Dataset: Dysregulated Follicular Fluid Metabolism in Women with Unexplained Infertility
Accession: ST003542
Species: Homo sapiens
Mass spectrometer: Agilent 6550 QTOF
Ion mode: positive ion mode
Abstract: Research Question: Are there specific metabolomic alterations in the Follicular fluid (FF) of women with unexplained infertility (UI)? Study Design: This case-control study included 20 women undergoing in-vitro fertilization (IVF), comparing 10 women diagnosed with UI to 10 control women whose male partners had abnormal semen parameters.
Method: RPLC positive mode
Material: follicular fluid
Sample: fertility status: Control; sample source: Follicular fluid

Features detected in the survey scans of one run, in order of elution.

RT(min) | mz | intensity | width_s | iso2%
1.96 | 342.0585 | 1.4e3 | 18 | -
1.96 | 190.0690 | 1.3e3 | 24 | -
1.96 | 131.9276 | 1.1e3 | 175 | -
1.96 | 338.0459 | 1.1e3 | 18 | -
1.96 | 394.0209 | 9.1e2 | 15 | -
1.96 | 302.0703 | 6.5e2 | 19 | -
1.96 | 378.0505 | 6.1e2 | 15 | -
1.96 | 245.2183 | 5.8e2 | 11 | -
1.96 | 406.9512 | 4.4e2 | 15 | -
1.98 | 280.0881 | 1.8e4 | 18 | -
1.98 | 221.0162 | 1.7e3 | 12 | -
1.98 | 332.0295 | 1.6e3 | 18 | -
1.98 | 296.0620 | 1.2e3 | 11 | -
1.98 | 400.0355 | 1.0e3 | 18 | -
1.98 | 389.9878 | 6.9e2 | 15 | -
1.98 | 111.5115 | 6.9e2 | 15 | -
1.98 | 124.9979 | 6.6e2 | 15 | -
2.05 | 172.0560 | 2.7e3 | 215 | -
2.05 | 346.9939 | 1.3e3 | 14 | -
2.05 | 100.9549 | 5.1e2 | 15 | -
2.12 | 197.0024 | 5.8e3 | 262 | -
2.12 | 188.1253 | 3.0e3 | 34 | -
2.12 | 336.0834 | 2.6e3 | 21 | -
2.12 | 199.9981 | 1.2e3 | 167 | -
2.12 | 255.1151 | 8.2e2 | 24 | -
2.12 | 284.2908 | 8.1e2 | 93 | -
2.12 | 124.1113 | 6.6e2 | 16 | -
2.12 | 319.1185 | 6.2e2 | 28 | -
2.12 | 309.1286 | 5.9e2 | 16 | -
2.12 | 134.8840 | 5.3e2 | 27 | -
2.12 | 131.1602 | 5.1e2 | 24 | -
2.16 | 158.0772 | 2.4e3 | 46 | -
2.16 | 185.1219 | 1.6e3 | 63 | -
2.16 | 150.0879 | 1.4e3 | 52 | -
2.16 | 112.9676 | 1.0e3 | 164 | -
2.16 | 268.1522 | 1.0e3 | 37 | -
2.16 | 252.1399 | 8.4e2 | 28 | -
2.16 | 189.0310 | 7.1e2 | 23 | -
2.16 | 198.0027 | 6.5e2 | 41 | -
2.16 | 258.0392 | 6.5e2 | 88 | -
